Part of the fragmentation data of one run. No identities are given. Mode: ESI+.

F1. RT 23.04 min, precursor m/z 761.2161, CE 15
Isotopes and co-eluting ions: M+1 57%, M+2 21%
```
281.0516=1000
283.0470=601
282.0501=423
207.0349=250
343.0140=245
341.0156=241
431.0856=212
342.0166=204
417.0386=194
147.0673=183
222.0849=126
284.0474=124
223.0812=123
761.2272=122
148.0652=120
268.9986=112
209.0278=103
221.0806=99
415.0394=94
268.0006=91
357.0759=75
357.0649=72
430.0874=71
266.9998=71
147.0614=70
429.0889=70
299.0628=68
149.0637=68
```

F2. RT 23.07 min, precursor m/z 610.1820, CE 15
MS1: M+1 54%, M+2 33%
```
355.0690=1000
267.0007=546
281.0517=455
356.0688=346
221.0861=289
267.9979=240
147.0673=237
357.0661=192
400.9848=158
268.9951=113
358.0704=93
610.1786=92
282.0455=89
326.9662=80
415.0394=71
402.9840=61
283.0451=58
207.0333=58
282.0529=56
385.9547=55
222.0862=44
205.0587=44
269.0037=43
336.3945=42
384.9475=40
149.0454=37
339.0385=37
268.9771=35
```

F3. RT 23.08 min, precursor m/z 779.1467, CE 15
```
779.1461=1000
272.2273=201
696.3453=142
764.1713=140
509.4427=115
509.4545=91
523.4556=89
519.4438=82
664.5246=78
578.8682=76
102.0934=73
587.2540=73
537.4727=69
424.4149=64
666.4377=64
734.4071=62
511.3668=60
246.7793=53
275.1034=53
340.8235=53
677.4094=53
194.9586=50
503.2696=50
538.4838=50
701.0646=50
723.5157=50
266.9969=48
642.8428=48
```

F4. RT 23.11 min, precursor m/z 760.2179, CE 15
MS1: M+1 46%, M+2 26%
```
281.0510=1000
283.0491=381
341.0185=330
221.0835=250
207.0330=233
282.0483=218
282.0559=204
343.0158=194
326.9647=134
222.0861=127
355.0695=126
430.0895=125
147.0647=123
342.0156=108
416.0316=104
284.0466=103
760.2094=97
415.0352=95
147.0694=95
356.0711=78
429.0844=78
760.2249=76
357.0747=73
431.0823=73
266.9996=72
149.0461=71
327.9635=69
268.9968=67
```

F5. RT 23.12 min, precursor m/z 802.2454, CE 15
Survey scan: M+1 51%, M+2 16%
```
481.3449=1000
191.1054=61
735.5092=61
720.3131=60
774.6636=48
410.7886=46
176.8784=42
242.3022=42
358.0172=42
657.1981=42
481.4340=41
386.8183=40
222.0886=36
481.3760=36
489.0258=35
616.6182=35
774.5942=35
780.5248=35
559.4644=34
300.2568=32
184.0773=31
611.3340=29
144.0686=28
413.3849=27
185.0690=27
224.9327=26
370.8500=26
448.6772=26
```

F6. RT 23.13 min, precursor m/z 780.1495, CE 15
```
780.1497=1000
269.0459=519
524.4672=308
160.9009=220
708.3805=220
773.5099=216
313.2761=211
557.8661=165
464.9520=156
283.2670=152
764.6323=152
166.8731=147
340.3951=147
495.3185=147
679.9993=147
226.0155=138
678.6060=138
632.7089=133
355.0668=129
694.2009=129
763.6277=129
154.1208=128
483.3658=124
495.4319=124
758.9009=124
493.4249=115
530.5363=110
603.6367=110
```

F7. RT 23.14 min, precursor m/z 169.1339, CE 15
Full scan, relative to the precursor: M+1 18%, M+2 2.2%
```
124.1213=1000
111.0922=701
152.0603=643
```

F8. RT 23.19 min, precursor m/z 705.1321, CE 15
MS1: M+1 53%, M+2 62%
```
418.0782=1000
705.1250=839
626.1314=138
501.5930=89
613.3674=89
553.8384=85
679.3259=85
399.9579=83
269.2454=81
398.2491=81
548.8284=78
287.2153=76
609.9077=72
689.5951=72
531.5453=64
542.1060=64
529.9044=61
609.9341=61
671.7439=59
112.8985=59
241.9516=57
697.6694=57
150.1431=55
165.0025=55
270.7987=55
341.8316=55
458.8785=53
207.0320=51
```

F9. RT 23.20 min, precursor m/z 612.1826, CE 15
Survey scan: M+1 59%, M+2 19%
```
267.0002=1000
267.9995=835
221.0823=692
281.0472=638
268.9969=504
356.0680=407
223.0807=404
147.0666=401
283.0510=372
402.9791=308
149.0451=300
355.0691=294
357.0642=271
282.0535=268
265.0220=260
358.0609=259
404.9806=250
319.1632=234
281.0414=204
207.0350=196
416.0375=194
282.0457=191
270.0014=188
327.9680=177
358.0704=176
401.9864=169
275.9850=150
357.0735=138
```

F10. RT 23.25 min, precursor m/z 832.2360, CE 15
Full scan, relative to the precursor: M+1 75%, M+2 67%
```
355.0688=1000
281.0497=586
221.0846=535
266.9995=331
356.0692=316
207.0319=240
341.0203=207
147.0649=182
832.2343=180
282.0500=173
415.0338=168
357.0664=150
326.9630=140
400.9817=120
222.0851=93
342.0150=85
283.0458=70
401.9869=69
267.9990=62
213.0766=58
430.0887=53
402.9831=50
417.0350=50
429.0878=48
503.1024=42
577.1237=42
268.9964=41
208.0342=39
```

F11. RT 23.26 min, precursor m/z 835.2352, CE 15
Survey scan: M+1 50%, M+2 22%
```
355.0692=1000
281.0517=781
357.0666=719
221.0842=709
356.0662=579
283.0510=561
341.0173=460
282.0501=414
343.0139=381
266.9991=361
358.0647=282
357.0592=256
147.0633=241
357.0738=229
223.0836=221
207.0333=211
402.9827=201
417.0351=154
432.0855=149
400.9825=130
268.9959=127
149.0466=119
342.0180=119
343.0060=115
148.0672=114
326.9700=114
225.8483=113
416.0343=106
```

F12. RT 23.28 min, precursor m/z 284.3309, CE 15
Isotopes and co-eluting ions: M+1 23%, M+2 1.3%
```
284.3308=1000
250.9713=347
148.0897=226
252.9833=203
178.9633=163
252.9519=120
247.1852=103
172.1127=97
186.0901=97
196.9377=97
267.0007=92
241.0885=86
182.1009=83
238.1182=83
251.9660=78
277.9960=77
254.9616=63
268.0011=63
187.1130=60
210.9896=60
259.1805=57
258.1263=54
270.9829=54
139.0510=52
253.9697=52
206.9964=49
213.1027=49
251.9724=47
```

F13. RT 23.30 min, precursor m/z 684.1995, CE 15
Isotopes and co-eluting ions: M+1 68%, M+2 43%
```
341.0168=1000
429.0861=404
342.0160=382
221.0835=380
266.9979=376
355.0679=338
207.0324=280
430.0893=259
147.0652=245
281.0513=238
431.0838=205
222.0870=152
343.0129=142
324.9859=135
356.0680=116
684.2032=115
267.9983=91
400.9864=89
282.0511=87
343.0206=87
208.0344=70
149.0457=67
357.0672=50
401.9815=48
344.0172=42
225.0422=40
268.9969=40
223.0813=38
```

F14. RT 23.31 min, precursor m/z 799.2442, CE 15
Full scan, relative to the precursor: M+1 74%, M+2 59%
```
220.9369=1000
524.2649=900
604.0251=900
242.2125=880
677.3998=880
355.0659=860
408.1366=800
704.2143=800
267.0015=740
482.2729=740
679.8218=740
775.6441=720
658.7118=700
603.1509=680
432.2580=660
754.3035=600
366.7979=580
727.0723=580
795.7645=580
417.6576=560
754.4547=560
770.2147=560
112.8961=520
755.3061=520
620.0043=500
241.2485=480
434.4394=480
450.3602=480
```

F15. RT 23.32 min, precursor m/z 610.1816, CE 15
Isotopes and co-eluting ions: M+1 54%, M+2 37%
```
355.0683=1000
221.0826=535
281.0481=393
356.0702=374
267.0007=227
400.9827=210
147.0673=185
282.0493=165
357.0630=157
267.9999=155
281.0543=153
266.9939=149
268.9954=122
357.0724=110
229.9580=110
401.9845=107
265.0194=105
415.0317=99
222.0865=87
283.0485=86
149.0436=72
416.0377=70
207.0332=47
358.0699=42
285.0080=42
417.0329=41
326.9673=41
530.5856=39
```

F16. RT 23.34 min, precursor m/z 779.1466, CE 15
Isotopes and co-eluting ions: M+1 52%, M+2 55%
```
779.1412=1000
517.2408=102
747.7209=90
701.3979=88
227.2049=87
535.4698=82
307.1412=78
451.1967=68
510.4536=66
338.4155=60
442.8224=56
579.0060=56
628.3419=56
707.9505=56
429.0831=52
499.4615=52
549.7756=52
704.8588=52
601.5033=48
683.6680=48
458.7223=44
497.0967=44
717.2255=44
561.8434=42
777.3350=42
288.1111=40
312.8179=40
481.4199=40
```

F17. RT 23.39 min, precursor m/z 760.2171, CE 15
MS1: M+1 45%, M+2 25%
```
281.0515=1000
282.0506=526
283.0475=455
341.0164=422
147.0657=260
221.0832=254
343.0133=227
326.9662=195
207.0308=191
355.0677=161
760.2209=148
342.0216=147
431.0855=130
415.0380=125
416.0391=122
342.0139=119
429.0844=111
356.0687=111
223.0814=100
149.0442=99
357.0616=95
266.9974=92
505.1022=90
327.9662=81
222.0834=80
324.9872=76
430.0828=71
267.9986=70
```

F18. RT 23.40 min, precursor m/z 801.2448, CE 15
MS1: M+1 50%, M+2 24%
```
284.2623=1000
244.1581=984
616.3236=667
213.1147=603
580.5932=587
693.2491=587
283.2601=540
407.3264=540
124.0870=476
496.6951=428
776.6653=428
704.4124=413
733.6185=381
665.4175=365
265.2481=349
412.2788=349
603.5392=349
673.5624=349
112.8961=333
233.2790=333
355.0773=333
528.8388=333
243.2290=286
718.3732=286
283.0347=254
414.7296=254
572.4626=254
355.0630=238
```

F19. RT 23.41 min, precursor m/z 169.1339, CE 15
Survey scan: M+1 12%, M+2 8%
```
169.1322=1000
141.1360=926
101.4693=778
153.0714=629
```

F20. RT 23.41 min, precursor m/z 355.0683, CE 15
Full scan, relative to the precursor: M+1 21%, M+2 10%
```
266.9993=1000
250.9711=890
339.1807=767
268.0016=665
222.9425=630
211.1495=602
341.0169=561
326.9625=534
310.2716=424
207.1512=424
224.9310=411
342.0125=383
266.9937=378
326.1633=342
268.3018=328
209.1154=315
252.1949=315
285.3200=287
340.1223=287
267.9933=274
315.1786=274
191.1180=260
324.9846=260
341.0003=260
135.0902=246
172.0546=246
253.9668=233
254.9302=205
```

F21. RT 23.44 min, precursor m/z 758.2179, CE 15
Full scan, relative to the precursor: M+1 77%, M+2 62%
```
281.0509=1000
341.0170=380
221.0837=269
282.0509=256
147.0650=229
429.0874=198
326.9657=180
415.0347=172
758.2153=167
207.0319=158
283.0476=133
342.0157=128
355.0678=102
267.0005=94
503.1032=81
356.0697=74
266.9938=68
430.0900=68
416.0366=67
355.0739=62
343.0177=56
504.1007=54
149.0438=50
265.0182=44
222.0825=43
324.9827=42
208.0305=36
357.0699=36
```

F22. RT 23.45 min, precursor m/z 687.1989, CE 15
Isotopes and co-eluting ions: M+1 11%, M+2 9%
```
343.0136=1000
342.0175=968
344.0156=525
431.0868=501
341.0133=454
221.0843=435
357.0683=410
430.0901=406
266.9983=372
268.9952=298
147.0645=281
432.0860=278
223.0824=263
207.0339=207
402.9753=201
268.0021=198
324.9865=194
325.9903=194
207.0295=188
431.0729=182
209.0301=179
283.0549=178
356.0665=166
281.0511=161
429.0845=156
287.0057=138
355.0709=129
355.0628=124
```

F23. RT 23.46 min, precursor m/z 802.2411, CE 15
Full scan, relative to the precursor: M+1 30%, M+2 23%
```
776.5482=1000
262.7597=644
424.4667=630
756.1172=575
184.0750=493
608.2324=493
800.0799=493
226.1595=466
235.1415=466
665.4275=447
707.4656=438
683.7253=411
714.2567=397
431.5017=384
695.6919=384
747.6198=384
408.1753=356
147.0650=329
332.6898=329
613.6812=329
709.7712=329
717.7356=329
763.8165=329
586.7713=315
339.2897=274
489.9525=260
776.6567=260
782.6196=260
```

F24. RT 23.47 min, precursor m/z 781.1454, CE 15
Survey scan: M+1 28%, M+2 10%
```
781.1419=1000
202.1708=503
202.0619=304
509.4516=250
523.4676=171
525.5887=140
498.4578=135
601.2994=135
779.1506=125
481.4186=108
160.9018=106
227.1997=93
779.1310=84
551.5039=79
383.3398=76
508.4486=76
207.9824=74
422.3376=74
725.1818=71
484.3680=66
483.5215=64
753.6613=64
327.2827=61
176.1117=59
733.1631=56
592.2318=54
765.5712=54
176.8755=52
```

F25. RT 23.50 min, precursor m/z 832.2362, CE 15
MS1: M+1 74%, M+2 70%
```
355.0693=1000
281.0502=788
221.0842=484
356.0695=341
341.0174=258
266.9978=239
147.0658=194
415.0345=182
282.0498=153
357.0664=145
832.2330=144
207.0336=143
283.0460=114
222.0848=99
429.0874=96
326.9652=90
400.9835=79
149.0443=72
357.0731=68
268.0003=53
225.0431=52
342.0232=47
431.0807=42
267.0077=42
282.0577=42
430.0991=39
342.0106=36
416.0329=34
```

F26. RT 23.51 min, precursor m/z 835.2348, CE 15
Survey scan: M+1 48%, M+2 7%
```
355.0689=1000
357.0667=832
281.0517=801
356.0696=748
221.0854=612
223.0822=442
315.6720=401
835.2415=399
221.0808=377
283.0487=372
358.0685=372
342.0176=365
222.0860=360
359.0639=323
267.0011=270
282.0479=267
282.0565=221
327.9712=219
429.0823=218
268.9928=175
147.0671=150
357.0544=148
341.0165=144
343.0129=144
328.9673=137
699.0919=136
430.0901=133
283.0581=128
```

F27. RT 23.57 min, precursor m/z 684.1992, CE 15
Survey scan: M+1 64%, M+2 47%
```
341.0161=1000
429.0859=416
221.0844=414
355.0674=398
147.0653=322
207.0329=318
342.0159=310
266.9995=248
281.0497=245
430.0870=232
400.9816=183
343.0149=174
324.9865=168
431.0846=167
429.0946=133
356.0667=125
684.1982=109
268.0005=107
357.0648=105
343.0207=104
222.0835=81
266.9935=75
268.9973=74
401.9842=61
149.0432=61
283.0472=55
402.9756=54
282.0486=50
```

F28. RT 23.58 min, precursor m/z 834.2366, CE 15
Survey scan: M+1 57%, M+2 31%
```
355.0680=1000
281.0510=959
356.0691=569
357.0656=544
266.9973=474
221.0861=404
282.0521=311
341.0190=290
222.0859=242
834.2413=241
207.0333=234
221.0807=213
283.0490=202
147.0651=199
342.0139=156
342.0229=151
223.0832=144
326.9652=139
267.9918=127
429.0859=124
148.0660=123
416.0373=119
268.9957=118
358.0651=116
343.0175=110
417.0291=105
268.0009=102
430.0890=79
```

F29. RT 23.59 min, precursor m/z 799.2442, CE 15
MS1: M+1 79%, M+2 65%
```
184.0725=1000
690.2879=972
797.3882=778
227.2071=639
651.8367=639
509.9889=625
623.4099=597
492.4063=528
441.3307=500
602.1405=500
438.7539=472
759.4080=444
311.6767=431
495.4307=403
603.1061=389
673.5168=389
702.1147=389
553.1254=375
610.4862=375
795.4537=375
488.0974=361
517.8881=361
604.5854=347
670.9617=347
589.8828=333
666.3655=333
706.5374=333
448.7130=319
```

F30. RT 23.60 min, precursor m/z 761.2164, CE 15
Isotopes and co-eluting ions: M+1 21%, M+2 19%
```
281.0484=1000
282.0502=447
283.0460=440
342.0172=346
207.0313=320
343.0140=278
283.0537=268
341.0159=207
147.0653=205
326.9670=149
328.9583=149
357.0675=148
505.0975=143
265.0182=124
209.0296=110
431.0920=109
149.0451=109
221.0872=109
418.0291=106
268.9973=102
429.0843=91
208.0356=89
587.0252=88
504.1086=86
284.0442=83
400.9789=83
534.4434=77
341.0246=76
```

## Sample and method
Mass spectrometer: Waters SYNAPT G2-S
